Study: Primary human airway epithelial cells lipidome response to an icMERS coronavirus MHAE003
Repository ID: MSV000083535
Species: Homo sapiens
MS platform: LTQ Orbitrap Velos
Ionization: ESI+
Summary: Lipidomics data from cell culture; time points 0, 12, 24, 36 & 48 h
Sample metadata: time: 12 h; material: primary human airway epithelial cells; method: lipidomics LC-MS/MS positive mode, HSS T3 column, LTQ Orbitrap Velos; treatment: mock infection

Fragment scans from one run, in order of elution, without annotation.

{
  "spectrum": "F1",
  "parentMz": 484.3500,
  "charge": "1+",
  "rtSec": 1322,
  "mz_values": [104.1070, 105.1102, 184.0732, 185.0766, 124.9998, 106.1109, 186.0779],
  "intensity_values": [100.0, 30.8, 18.9, 6.2, 4.5, 2.7, 2.4]
}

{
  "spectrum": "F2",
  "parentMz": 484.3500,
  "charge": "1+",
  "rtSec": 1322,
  "mz_values": [466.5203, 467.5504, 465.4910, 397.2966, 403.4661, 409.2788, 365.3930, 385.3903, 428.4269, 184.2244],
  "intensity_values": [100.0, 70.1, 22.1, 16.9, 11.5, 7.0, 5.5, 5.3, 4.9, 4.3]
}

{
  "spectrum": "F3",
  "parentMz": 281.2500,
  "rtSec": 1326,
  "mz_values": [263.3304, 223.2773, 137.0869, 197.2474, 111.1423, 211.2293, 123.0901, 109.1175, 265.0029, 95.1339],
  "intensity_values": [100.0, 7.4, 7.3, 7.1, 6.5, 5.8, 5.6, 3.9, 3.6, 3.4]
}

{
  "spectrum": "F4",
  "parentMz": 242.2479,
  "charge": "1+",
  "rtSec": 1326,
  "mz_values": [225.2130, 128.1109, 227.2790, 102.1311, 208.1976, 197.2538, 196.1459, 168.1822, 117.1599, 121.0996],
  "intensity_values": [100.0, 52.1, 29.5, 24.9, 24.5, 24.5, 21.3, 20.6, 18.4, 16.5]
}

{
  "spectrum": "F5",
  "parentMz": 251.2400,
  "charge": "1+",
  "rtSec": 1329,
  "mz_values": [167.1978, 154.1951, 123.1598, 137.1179, 234.2085, 163.2050, 191.2114, 194.2005, 95.1301, 195.2092],
  "intensity_values": [100.0, 61.7, 58.1, 39.8, 36.2, 23.4, 20.5, 19.1, 18.9, 16.7]
}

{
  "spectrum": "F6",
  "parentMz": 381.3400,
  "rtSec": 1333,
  "mz_values": [259.2874, 325.3372, 149.1375, 364.1060, 260.0134, 311.3245, 163.2012, 307.3640, 255.2761, 109.1229],
  "intensity_values": [100.0, 44.4, 35.5, 34.0, 9.3, 8.2, 7.6, 7.6, 7.0, 5.7]
}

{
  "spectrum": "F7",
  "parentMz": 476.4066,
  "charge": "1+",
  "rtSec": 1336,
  "mz_values": [364.4482, 321.3897, 209.2574, 459.5607, 235.2678],
  "intensity_values": [100.0, 6.6, 4.6, 2.9, 2.8]
}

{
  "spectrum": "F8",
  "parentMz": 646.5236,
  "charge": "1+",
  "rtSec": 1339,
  "mz_values": [534.6136, 629.7466, 533.6196, 543.6727, 556.6704, 628.8027, 490.8142, 532.5979, 492.5966, 476.6954],
  "intensity_values": [100.0, 53.8, 41.8, 15.7, 13.7, 11.4, 10.5, 9.7, 8.9, 6.2]
}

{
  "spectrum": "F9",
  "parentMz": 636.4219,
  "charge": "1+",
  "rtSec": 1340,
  "mz_values": [184.1382, 184.8488, 618.6344, 523.6580, 524.6221, 619.6608, 578.6795, 576.7599, 627.5720, 551.5835],
  "intensity_values": [100.0, 13.2, 10.3, 7.3, 5.5, 4.3, 3.0, 2.5, 2.3, 2.1]
}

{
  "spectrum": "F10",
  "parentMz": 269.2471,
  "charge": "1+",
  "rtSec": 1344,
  "mz_values": [109.1012, 95.0856, 149.1324, 121.1011, 97.1013, 123.1168, 135.1168, 219.2104, 107.0855, 163.1481],
  "intensity_values": [100.0, 98.8, 62.0, 60.4, 59.2, 58.7, 58.5, 46.8, 43.0, 39.6]
}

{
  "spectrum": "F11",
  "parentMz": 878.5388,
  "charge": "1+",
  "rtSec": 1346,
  "mz_values": [861.7981, 860.8546, 787.7434, 815.8760, 793.6979, 791.7760, 822.8286, 818.5507, 819.5079, 790.6750],
  "intensity_values": [100.0, 41.2, 10.8, 10.3, 8.9, 8.3, 8.2, 7.3, 7.1, 6.8]
}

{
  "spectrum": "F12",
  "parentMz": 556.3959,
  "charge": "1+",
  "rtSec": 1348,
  "mz_values": [104.1071, 556.3979, 184.0732],
  "intensity_values": [100.0, 52.3, 19.5]
}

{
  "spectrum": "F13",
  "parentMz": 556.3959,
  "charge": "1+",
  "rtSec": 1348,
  "mz_values": [513.3713, 538.6311, 539.5897, 444.4536, 493.5421, 511.6124, 510.4779, 537.6290, 498.5659, 521.5488],
  "intensity_values": [100.0, 82.3, 67.9, 37.9, 37.3, 31.4, 15.6, 14.2, 14.1, 12.7]
}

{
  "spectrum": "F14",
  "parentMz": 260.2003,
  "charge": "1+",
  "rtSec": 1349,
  "mz_values": [243.2029, 242.2983, 189.1629, 150.1764, 231.2561, 169.1828, 162.1188, 176.2053, 137.1804, 123.1526],
  "intensity_values": [100.0, 96.4, 34.2, 23.8, 15.1, 14.3, 13.3, 10.9, 9.3, 7.9]
}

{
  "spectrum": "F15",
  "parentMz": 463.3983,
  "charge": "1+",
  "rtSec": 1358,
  "mz_values": [351.4047, 445.5158, 352.0731, 405.4691, 197.2026, 419.4470, 446.3215, 448.5213, 418.5100, 407.4706],
  "intensity_values": [100.0, 11.6, 6.2, 4.6, 3.5, 3.3, 3.2, 2.6, 2.3, 2.1]
}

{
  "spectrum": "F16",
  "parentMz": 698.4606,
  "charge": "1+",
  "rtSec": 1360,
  "mz_values": [649.6591, 664.6848, 666.7324, 648.7400, 639.5854, 680.6834, 621.6732, 681.6181, 599.7725, 665.7200],
  "intensity_values": [100.0, 81.3, 42.8, 20.9, 15.4, 9.4, 9.0, 6.6, 5.6, 5.2]
}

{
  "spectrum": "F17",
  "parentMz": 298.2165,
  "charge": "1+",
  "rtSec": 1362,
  "mz_values": [280.3170, 242.2793, 108.9789, 194.9323, 203.2150],
  "intensity_values": [100.0, 2.9, 2.8, 2.3, 2.2]
}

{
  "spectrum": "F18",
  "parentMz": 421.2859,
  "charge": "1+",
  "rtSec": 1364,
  "mz_values": [421.2857, 258.1852, 266.2843, 220.1696, 267.2877, 202.1225, 404.2586, 164.1070, 200.1068, 201.1146],
  "intensity_values": [100.0, 71.1, 59.6, 37.0, 24.4, 15.8, 9.2, 5.3, 5.1, 3.7]
}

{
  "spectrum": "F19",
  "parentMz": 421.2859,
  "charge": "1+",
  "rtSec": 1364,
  "mz_values": [404.4383, 376.4379, 202.2127, 155.0677, 164.1741, 365.4443, 239.2452, 123.1666, 307.3832, 268.0369],
  "intensity_values": [100.0, 58.5, 56.1, 30.2, 29.4, 23.5, 7.6, 6.9, 6.0, 5.4]
}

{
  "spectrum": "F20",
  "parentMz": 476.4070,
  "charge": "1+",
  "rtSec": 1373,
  "mz_values": [459.5176, 467.9505, 458.5390, 431.4691, 403.3945, 420.4925, 433.4331, 415.5065, 209.2088, 347.4148],
  "intensity_values": [100.0, 70.8, 67.3, 42.0, 34.4, 30.4, 20.6, 17.2, 13.4, 8.9]
}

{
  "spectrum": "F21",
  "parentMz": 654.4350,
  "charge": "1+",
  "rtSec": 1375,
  "mz_values": [341.3541, 609.5698, 553.5948, 285.2458, 636.6951, 608.6566, 309.3783, 552.9720, 342.1412, 637.6352],
  "intensity_values": [100.0, 59.7, 50.6, 22.3, 16.3, 9.0, 7.2, 6.3, 5.7, 5.5]
}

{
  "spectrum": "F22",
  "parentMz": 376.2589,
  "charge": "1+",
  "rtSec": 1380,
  "mz_values": [358.4085, 293.3242, 320.3907, 359.3743, 302.3639, 303.2859, 274.3374, 341.3723, 249.2369, 123.1236],
  "intensity_values": [100.0, 29.5, 25.8, 23.5, 17.7, 7.1, 6.5, 6.0, 5.9, 5.6]
}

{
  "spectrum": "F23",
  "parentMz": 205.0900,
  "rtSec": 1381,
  "mz_values": [149.1044, 148.1252, 177.0380, 131.1534, 147.1549, 107.1419, 163.9567, 103.1330, 188.2355, 160.1635],
  "intensity_values": [100.0, 19.1, 16.6, 15.5, 12.3, 10.6, 6.5, 4.0, 3.3, 3.2]
}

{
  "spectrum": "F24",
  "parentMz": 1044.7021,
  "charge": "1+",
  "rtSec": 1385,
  "mz_values": [1027.9424, 309.3748, 1027.3033, 1028.6622, 719.6295, 353.3876, 983.9198, 939.8243, 441.4805, 613.6803],
  "intensity_values": [100.0, 47.0, 11.4, 4.2, 3.4, 3.1, 2.7, 2.6, 2.5, 2.1]
}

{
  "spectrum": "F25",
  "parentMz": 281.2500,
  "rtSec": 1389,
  "mz_values": [263.3221, 264.3231, 179.1853, 246.2993, 151.1425, 211.1982, 225.2525, 183.1805, 207.2224, 165.2092],
  "intensity_values": [100.0, 33.1, 12.9, 12.9, 11.7, 10.8, 10.6, 10.4, 9.9, 9.8]
}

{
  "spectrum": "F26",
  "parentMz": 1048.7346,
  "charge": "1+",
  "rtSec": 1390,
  "mz_values": [1032.0151, 309.3554, 1031.1012, 353.4338, 441.4519, 309.9974, 485.5901, 723.6726, 987.8494, 397.4458],
  "intensity_values": [100.0, 44.6, 8.7, 7.2, 7.1, 5.1, 3.6, 3.4, 2.7, 2.5]
}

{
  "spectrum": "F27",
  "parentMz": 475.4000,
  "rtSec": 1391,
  "mz_values": [419.3412, 363.3672, 457.4998, 364.3882, 321.3984, 460.4605, 466.6858, 403.4805, 401.2965, 418.7151],
  "intensity_values": [100.0, 49.6, 15.6, 11.9, 11.6, 9.8, 6.2, 5.3, 4.2, 3.0]
}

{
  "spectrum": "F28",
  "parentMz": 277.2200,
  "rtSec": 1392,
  "mz_values": [175.1887, 259.3112, 163.1769, 111.1446, 149.1597, 135.1745, 137.1532, 151.1551, 165.1949, 203.2107],
  "intensity_values": [100.0, 33.2, 15.4, 13.0, 8.2, 7.3, 5.3, 5.2, 4.9, 3.5]
}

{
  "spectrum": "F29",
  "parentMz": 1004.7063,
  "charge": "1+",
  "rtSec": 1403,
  "mz_values": [987.9900, 987.1069, 353.4235, 441.5106, 943.9636, 485.4616, 679.6293, 397.3846],
  "intensity_values": [100.0, 8.8, 6.4, 5.6, 3.2, 3.2, 2.8, 2.3]
}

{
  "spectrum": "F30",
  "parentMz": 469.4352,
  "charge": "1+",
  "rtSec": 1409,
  "mz_values": [451.5415, 452.4923, 450.8333, 409.4803, 437.4193, 406.4978, 412.7476, 395.4852, 385.4519, 312.9973],
  "intensity_values": [100.0, 40.5, 25.3, 15.1, 14.4, 9.6, 8.8, 7.1, 6.2, 6.2]
}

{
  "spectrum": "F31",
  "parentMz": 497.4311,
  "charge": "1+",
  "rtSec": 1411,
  "mz_values": [479.5425, 480.5469, 452.5240, 441.3733, 437.4882, 283.2605, 284.2438, 478.8905, 439.4812, 482.5070],
  "intensity_values": [100.0, 92.9, 35.7, 29.0, 24.5, 19.3, 18.7, 17.8, 13.6, 13.2]
}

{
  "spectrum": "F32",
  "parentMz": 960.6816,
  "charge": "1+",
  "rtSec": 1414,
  "mz_values": [943.9512, 943.1125, 353.4210, 441.4631, 635.6127, 485.5439, 899.8440, 397.4438, 942.2803],
  "intensity_values": [100.0, 12.6, 7.3, 6.3, 3.3, 3.0, 2.9, 2.3, 2.3]
}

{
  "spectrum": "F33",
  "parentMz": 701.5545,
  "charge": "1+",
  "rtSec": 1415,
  "mz_values": [643.7158, 684.5969, 683.6919, 641.6472, 665.7130, 589.6418, 642.6867, 588.6140, 532.5729, 615.6918],
  "intensity_values": [100.0, 39.7, 37.8, 29.6, 26.1, 24.0, 19.9, 17.0, 16.2, 14.7]
}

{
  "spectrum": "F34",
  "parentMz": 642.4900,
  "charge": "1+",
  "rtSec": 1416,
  "mz_values": [489.5712, 569.6272, 612.6866, 557.6465, 624.6741, 530.5801, 556.6147, 627.7180, 586.6477, 490.5590],
  "intensity_values": [100.0, 70.8, 65.8, 52.4, 40.7, 32.6, 30.4, 17.2, 15.5, 13.6]
}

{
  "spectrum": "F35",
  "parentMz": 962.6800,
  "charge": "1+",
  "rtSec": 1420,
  "mz_values": [309.2784, 310.2819, 311.2851, 133.0859, 134.0899, 177.1135, 925.7503, 357.1896, 717.7303, 90.0630],
  "intensity_values": [100.0, 89.3, 31.3, 20.8, 4.4, 3.7, 3.0, 2.9, 2.8, 2.6]
}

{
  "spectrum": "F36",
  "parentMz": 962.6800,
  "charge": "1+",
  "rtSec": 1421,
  "mz_values": [944.9083, 945.8977, 309.3345, 310.3537, 311.3793, 353.4001, 442.4613, 441.4468, 943.5669, 900.8835],
  "intensity_values": [100.0, 61.9, 33.0, 25.1, 5.1, 4.0, 3.5, 3.1, 2.8, 2.7]
}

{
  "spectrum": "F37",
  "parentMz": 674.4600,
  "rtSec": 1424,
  "mz_values": [184.0729, 615.3509, 133.0842, 533.4276, 267.1232, 129.0910, 474.4465, 159.8261, 123.1158, 325.2284],
  "intensity_values": [100.0, 8.5, 8.5, 7.7, 7.3, 6.5, 5.7, 5.2, 5.0, 5.0]
}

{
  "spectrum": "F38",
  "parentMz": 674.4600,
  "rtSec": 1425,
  "mz_values": [601.3654, 657.5897, 545.4348, 656.9232, 639.6192, 616.7567, 583.5678, 615.6299, 614.7000, 656.0402],
  "intensity_values": [100.0, 59.3, 48.9, 26.9, 21.3, 10.7, 9.7, 8.2, 8.2, 7.5]
}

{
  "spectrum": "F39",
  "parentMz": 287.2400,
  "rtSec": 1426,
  "mz_values": [135.1503, 231.2473, 149.1392, 269.3201, 163.1771, 109.1167, 177.1877, 191.1821, 203.1693, 217.2556],
  "intensity_values": [100.0, 70.6, 60.7, 54.1, 40.1, 39.6, 34.3, 32.3, 32.0, 27.1]
}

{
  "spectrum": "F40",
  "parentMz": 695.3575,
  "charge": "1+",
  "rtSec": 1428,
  "mz_values": [687.1491, 677.7934, 678.7263, 639.6057, 676.9234, 637.6755, 631.6441, 595.6649, 594.7387, 607.5615],
  "intensity_values": [100.0, 84.8, 40.8, 37.1, 33.6, 32.7, 22.0, 20.2, 16.8, 15.6]
}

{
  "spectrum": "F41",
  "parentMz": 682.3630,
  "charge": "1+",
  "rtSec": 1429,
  "mz_values": [581.2420, 525.1800, 393.0862, 337.0236, 637.3045, 469.1172, 239.0466, 147.1168],
  "intensity_values": [100.0, 46.6, 23.9, 12.8, 10.8, 7.4, 2.7, 2.3]
}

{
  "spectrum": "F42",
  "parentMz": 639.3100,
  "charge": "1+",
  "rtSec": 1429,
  "mz_values": [583.2484, 527.1860, 582.2460, 639.3094, 526.1830, 394.0888, 395.0915, 393.0862, 515.3705, 338.0283],
  "intensity_values": [100.0, 30.2, 21.3, 15.1, 12.7, 7.5, 7.1, 4.7, 3.8, 3.1]
}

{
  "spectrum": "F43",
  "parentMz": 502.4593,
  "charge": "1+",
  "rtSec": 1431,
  "mz_values": [390.4614, 363.4447, 389.4807, 140.1458, 251.2824, 391.3383],
  "intensity_values": [100.0, 43.7, 7.4, 5.8, 3.1, 2.5]
}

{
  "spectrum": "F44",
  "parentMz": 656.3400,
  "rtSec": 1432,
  "mz_values": [377.2622, 376.2587, 611.4233, 292.2026, 525.1603, 543.4510, 527.3628, 293.2059, 583.2434, 485.2901],
  "intensity_values": [100.0, 80.7, 75.9, 32.0, 18.1, 15.7, 14.7, 14.5, 13.5, 9.9]
}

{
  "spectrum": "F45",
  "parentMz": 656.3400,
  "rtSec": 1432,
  "mz_values": [639.5127, 611.6651, 610.6855, 640.3359, 543.7603, 544.6910],
  "intensity_values": [100.0, 15.4, 11.0, 6.7, 2.8, 2.1]
}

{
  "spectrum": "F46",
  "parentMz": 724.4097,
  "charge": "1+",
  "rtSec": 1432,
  "mz_values": [637.6177, 706.8214, 625.8719, 675.7598, 681.7848, 707.8026, 690.7024, 661.4630, 626.8091, 692.6458],
  "intensity_values": [100.0, 96.1, 67.0, 67.0, 57.8, 56.0, 54.2, 41.1, 38.7, 37.3]
}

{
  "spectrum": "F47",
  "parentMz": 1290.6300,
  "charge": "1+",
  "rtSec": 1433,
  "mz_values": [1272.4147, 1177.1503, 1259.3020, 1273.1467, 1149.2886, 564.5319, 726.4398, 1254.8317, 820.8374, 1008.1992],
  "intensity_values": [100.0, 55.3, 45.6, 37.8, 26.7, 26.5, 22.9, 21.2, 19.8, 17.8]
}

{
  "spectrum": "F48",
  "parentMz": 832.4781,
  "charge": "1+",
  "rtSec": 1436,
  "mz_values": [355.2845, 647.7544, 745.9279, 720.8966, 814.8751, 196.2421, 815.8138, 745.1881, 773.6702, 659.6628],
  "intensity_values": [100.0, 70.2, 67.5, 64.0, 53.5, 44.3, 35.8, 29.2, 23.7, 22.0]
}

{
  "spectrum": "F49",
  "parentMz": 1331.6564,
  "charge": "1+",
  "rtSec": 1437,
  "mz_values": [1256.3206, 1247.1106, 1313.8325, 742.7042, 1014.7803, 1271.9757, 1280.7102, 693.8480, 439.4111, 934.1555],
  "intensity_values": [100.0, 53.9, 51.3, 42.0, 41.6, 39.4, 37.0, 32.1, 31.6, 29.8]
}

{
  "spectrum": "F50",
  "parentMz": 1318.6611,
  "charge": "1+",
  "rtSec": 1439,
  "mz_values": [1188.0032, 1301.1104, 1206.5481, 1302.1349, 838.8779, 1289.6279, 674.4438, 1288.4934, 967.1321, 682.7980],
  "intensity_values": [100.0, 99.6, 91.9, 83.2, 73.6, 69.8, 57.8, 54.5, 53.1, 48.4]
}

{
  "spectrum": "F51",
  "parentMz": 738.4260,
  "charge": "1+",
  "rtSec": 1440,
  "mz_values": [639.5564, 720.7018, 637.4994, 721.6986, 693.7927, 638.6351, 678.6675, 729.8199, 719.8497, 431.4246],
  "intensity_values": [100.0, 74.6, 63.6, 45.4, 44.2, 34.7, 27.6, 27.2, 26.6, 24.6]
}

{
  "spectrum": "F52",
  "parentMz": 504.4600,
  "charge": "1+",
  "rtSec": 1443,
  "mz_values": [391.5220, 390.5398, 364.5103, 392.5206, 363.5174, 365.5037, 140.2007],
  "intensity_values": [100.0, 37.9, 37.0, 18.2, 15.2, 7.4, 4.7]
}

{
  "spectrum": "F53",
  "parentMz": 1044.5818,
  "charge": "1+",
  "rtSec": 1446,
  "mz_values": [1027.7869, 1009.7935, 877.8137, 1028.5067, 227.2730, 759.6458, 1026.2510, 593.7776, 766.3066, 1012.6539],
  "intensity_values": [100.0, 15.1, 8.1, 8.0, 6.1, 5.5, 4.2, 3.6, 3.5, 3.1]
}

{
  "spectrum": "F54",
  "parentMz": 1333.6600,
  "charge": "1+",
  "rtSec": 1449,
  "mz_values": [1213.3365, 1312.6718, 697.4937, 1296.0676, 693.6534, 1063.9573, 906.8175, 1236.1626, 262.1524, 409.0878],
  "intensity_values": [100.0, 46.1, 34.5, 29.1, 26.1, 25.6, 24.6, 19.9, 18.3, 18.2]
}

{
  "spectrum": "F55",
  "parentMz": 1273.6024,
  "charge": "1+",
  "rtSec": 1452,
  "mz_values": [637.5189, 581.5306, 525.3210, 1189.1182, 469.3339, 926.0511, 1269.5590, 930.8032, 582.8306, 526.4391],
  "intensity_values": [100.0, 45.3, 14.0, 9.1, 4.9, 3.7, 3.2, 2.5, 2.4, 2.3]
}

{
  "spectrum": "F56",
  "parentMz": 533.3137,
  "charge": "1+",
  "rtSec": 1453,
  "mz_values": [420.3047, 392.3224, 377.3018, 419.2961, 378.3060, 421.3105, 265.1773, 469.0922, 116.8765, 279.8835],
  "intensity_values": [100.0, 41.1, 31.2, 22.6, 20.7, 19.7, 10.7, 9.9, 6.3, 6.1]
}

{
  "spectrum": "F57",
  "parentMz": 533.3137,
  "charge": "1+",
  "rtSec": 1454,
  "mz_values": [420.4623, 392.4714, 419.4114, 377.4296, 475.2890, 514.7731, 525.0384, 516.5161, 477.3542, 489.5685],
  "intensity_values": [100.0, 31.6, 23.1, 22.2, 10.6, 7.0, 7.0, 5.7, 5.4, 4.0]
}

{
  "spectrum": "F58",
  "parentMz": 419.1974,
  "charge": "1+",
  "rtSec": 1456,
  "mz_values": [363.3364, 401.4084, 345.3344, 402.0789, 364.2384, 307.2843],
  "intensity_values": [100.0, 84.9, 21.9, 5.4, 4.4, 2.7]
}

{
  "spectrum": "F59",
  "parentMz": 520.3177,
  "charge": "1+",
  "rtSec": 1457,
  "mz_values": [419.1975, 363.1353, 475.2598, 401.1868, 345.1247, 457.2486],
  "intensity_values": [100.0, 25.3, 23.3, 20.8, 7.0, 2.6]
}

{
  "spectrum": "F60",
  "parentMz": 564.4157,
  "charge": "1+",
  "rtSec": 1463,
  "mz_values": [480.5224, 508.5247, 546.6165, 481.5211, 424.4589],
  "intensity_values": [100.0, 43.2, 4.7, 3.3, 2.4]
}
